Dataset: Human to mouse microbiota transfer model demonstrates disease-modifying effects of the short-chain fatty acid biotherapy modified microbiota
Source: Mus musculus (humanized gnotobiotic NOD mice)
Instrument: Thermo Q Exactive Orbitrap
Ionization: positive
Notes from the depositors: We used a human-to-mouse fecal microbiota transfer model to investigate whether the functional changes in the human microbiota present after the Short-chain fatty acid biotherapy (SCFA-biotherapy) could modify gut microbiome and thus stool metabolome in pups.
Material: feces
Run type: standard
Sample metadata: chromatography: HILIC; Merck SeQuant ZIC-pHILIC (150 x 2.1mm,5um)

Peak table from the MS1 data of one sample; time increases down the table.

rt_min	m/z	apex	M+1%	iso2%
15.07	234.0052	1.2e5	-	-
15.09	298.9433	1.8e5	-	-
15.09	304.9600	1.8e5	-	-
15.09	212.0237	1.2e5	-	-
15.09	273.9980	9.2e4	-	-
15.09	250.1891	8.8e4	-	-
15.09	182.1542	8.6e4	-	-
15.09	219.1750	8.3e4	-	-
15.10	238.9882	2.1e5	-	-
15.10	338.9352	1.9e5	-	-
15.10	177.0139	1.7e5	-	-
15.10	413.7915	1.2e5	-	-
15.10	454.8482	9.1e4	-	-
15.10	127.0868	8.6e4	-	-
15.10	139.0238	8.4e4	-	-
15.10	252.1588	8.3e4	-	-
15.12	100.1119	2.5e5	-	-
15.12	147.0767	1.2e5	-	-
15.12	398.3251	9.3e4	-	-
15.13	212.1122	2.6e5	-	-
15.13	340.2942	2.1e5	-	-
15.13	340.2039	1.7e5	-	-
15.13	381.0790	1.5e5	-	-
15.13	183.1022	7.7e4	-	-
15.13	173.1289	7.6e4	-	-
15.13	195.0887	7.4e4	-	-
15.15	227.1993	1.3e5	-	-
15.15	444.8993	9.1e4	-	-
15.15	292.8764	7.5e4	-	-
15.15	288.1105	7.5e4	-	-
15.17	213.1782	2.2e5	-	-
15.17	212.0678	2.0e5	-	-
15.17	453.4102	1.6e5	-	-
15.17	340.8048	1.3e5	-	-
15.17	302.8991	8.6e4	-	-
15.18	88.0757	2.0e5	-	-
15.18	256.1546	8.7e4	-	-
15.20	392.8262	8.5e4	-	-
15.21	326.8838	1.9e5	-	-
15.21	212.0618	1.3e5	-	-
15.21	212.1349	1.2e5	-	-
15.21	326.0497	9.5e4	-	-
15.23	702.4958	1.0e5	-	-
15.23	392.8562	1.0e5	-	-
15.23	268.1913	9.2e4	-	-
15.23	216.1601	9.2e4	-	-
15.23	464.8428	8.0e4	-	-
15.25	340.1909	1.4e5	-	-
15.25	380.8764	8.2e4	-	-
15.25	197.1292	7.6e4	-	-
15.25	160.0760	7.5e4	-	-
15.28	212.0567	2.0e5	-	-
15.28	228.2327	8.4e4	-	-
15.29	646.7418	9.1e4	-	-
15.29	182.0819	8.5e4	-	-
15.29	123.0444	7.7e4	-	-
15.29	374.8824	7.5e4	-	-
15.29	682.5194	7.5e4	-	-
15.31	226.9369	2.7e5	-	-
15.31	480.8206	9.8e4	-	-
15.31	346.8584	9.1e4	-	-
15.32	158.1654	1.1e5	-	-
15.32	173.1289	7.4e4	-	-
15.34	105.9538	8.7e4	-	-
15.37	154.9481	7.5e4	-	-
15.39	240.1429	8.9e4	-	-
15.39	348.2575	8.9e4	-	-
15.39	195.9753	7.5e4	-	-
15.40	172.1700	9.9e4	-	-
15.40	198.1857	8.9e4	-	-
15.42	221.1177	1.0e5	-	-
15.44	340.3272	1.9e5	-	-
15.44	284.2225	8.2e4	-	-
15.44	230.1752	8.1e4	-	-
15.45	144.0659	3.3e5	-	-
15.45	219.0468	3.2e5	-	-
15.45	564.8339	1.1e5	-	-
15.45	100.0245	9.6e4	-	-
15.45	310.2015	8.8e4	-	-
15.45	155.1546	8.6e4	-	-
15.47	340.2942	1.9e5	-	-
15.47	472.3778	1.2e5	-	-
15.48	220.0407	3.0e5	-	-
15.48	212.0143	8.1e4	-	-
15.48	122.0861	7.8e4	-	-
15.48	184.0739	7.4e4	-	-
15.48	111.0555	7.4e4	-	-
15.50	391.1753	2.6e5	-	-
15.50	398.3249	1.3e5	-	-
15.50	227.1993	1.2e5	-	-
15.50	365.2073	9.8e4	-	-
15.50	542.8526	8.8e4	-	-
15.50	187.9453	7.5e4	-	-
15.52	126.0552	2.2e5	-	-
15.52	212.1752	1.0e5	-	-
15.52	224.0512	9.7e4	-	-
15.52	243.1703	7.6e4	-	-
15.53	143.1546	2.1e5	-	-
15.55	453.2781	1.6e5	-	-
15.55	413.1569	1.6e5	-	-
15.55	240.1323	9.4e4	-	-
15.55	206.0667	9.1e4	-	-
15.55	121.0398	8.9e4	-	-
15.56	187.1448	9.3e4	-	-
15.56	343.8960	8.2e4	-	-
15.58	340.1926	1.5e5	-	-
15.60	100.1120	2.4e5	-	-
15.60	150.0271	1.4e5	-	-
15.60	227.1391	9.5e4	-	-
15.60	170.1406	7.9e4	-	-
15.60	646.7396	7.8e4	-	-
15.61	243.0958	2.3e5	-	-
15.63	179.0345	2.5e5	-	-
15.63	357.2831	9.4e4	-	-
15.63	480.8523	8.4e4	-	-
15.64	381.1478	1.8e5	-	-
15.64	624.7587	9.2e4	-	-
15.66	307.2133	1.1e5	-	-
15.66	171.1208	8.4e4	-	-
15.66	454.8473	8.2e4	-	-
15.68	265.8860	1.0e5	-	-
15.68	212.1648	7.5e4	-	-
15.69	100.1116	2.6e5	-	-
15.69	218.0543	7.4e4	-	-
15.71	163.0808	1.3e5	-	-
15.71	226.9049	9.4e4	-	-
15.71	212.1763	7.8e4	-	-
15.72	393.3123	9.1e4	-	-
15.72	116.1436	8.7e4	-	-
15.72	346.8583	8.2e4	-	-
15.72	246.1338	7.5e4	-	-
15.74	454.3818	8.1e4	-	-
15.76	227.1993	1.1e5	-	-
15.76	480.8201	8.6e4	-	-
15.77	253.1915	8.1e4	-	-
15.77	188.9418	8.1e4	-	-
15.77	256.1657	7.5e4	-	-
15.79	120.9725	2.7e5	-	-
15.79	453.2782	1.4e5	-	-
15.79	340.3149	1.1e5	-	-
15.79	173.1288	9.4e4	-	-
15.79	182.0819	9.4e4	-	-
15.79	379.2378	8.9e4	-	-
15.79	250.1888	8.2e4	-	-
15.80	212.1226	1.3e5	-	-
15.80	392.8262	9.5e4	-	-
15.80	299.7132	8.6e4	-	-
15.82	342.2663	1.6e5	-	-
15.82	238.1807	7.7e4	-	-
15.84	252.9165	9.9e4	-	-
15.84	373.2584	8.0e4	-	-
15.85	326.0499	2.1e5	-	-
15.85	450.7882	1.1e5	-	-
15.87	184.9206	2.6e5	-	-
15.87	340.7186	1.2e5	-	-
15.88	312.8832	1.1e5	-	-
15.88	154.9482	8.6e4	-	-
15.90	97.9881	8.6e4	-	-
15.92	88.0758	1.8e5	-	-
15.92	646.7421	9.7e4	-	-
15.92	212.1762	8.6e4	-	-
15.92	183.1022	7.5e4	-	-
15.93	227.1993	1.2e5	-	-
15.93	580.7659	9.0e4	-	-
15.93	224.1861	7.4e4	-	-
15.95	317.1728	9.9e4	-	-
15.96	421.1742	1.0e5	-	-
15.96	318.8432	8.6e4	-	-
15.96	244.1910	8.2e4	-	-
15.96	164.9208	7.9e4	-	-
15.98	390.8309	1.5e5	-	-
15.98	250.1888	9.8e4	-	-
15.98	218.0323	7.6e4	-	-
16.00	102.0340	3.6e5	-	-
16.00	331.7559	3.1e5	-	-
16.00	111.0394	2.0e5	-	-
16.00	302.5653	1.8e5	47	-
16.00	265.8865	1.4e5	-	-
16.00	199.1287	1.3e5	-	-
16.00	106.0501	1.0e5	-	-
16.00	230.1753	8.5e4	-	-
16.00	127.0868	7.9e4	-	-
16.01	270.0832	2.1e5	-	-
16.01	362.2416	1.0e5	-	-
16.03	246.1342	8.7e4	-	-
16.03	320.8790	7.6e4	-	-
16.04	158.0969	1.0e5	-	-
16.04	480.8520	8.5e4	-	-
16.04	197.0092	8.1e4	-	-
16.06	348.2577	9.9e4	-	-
16.08	456.8041	1.2e5	-	-
16.08	333.1466	9.9e4	-	-
16.08	326.2813	7.3e4	-	-
16.09	212.1796	7.6e4	-	-
16.12	281.9217	9.1e4	-	-
16.14	164.0297	1.2e5	-	-
16.14	332.0573	1.2e5	-	-
16.14	242.9126	1.1e5	-	-
16.14	243.1702	7.9e4	-	-
16.16	120.0512	3.4e5	-	-
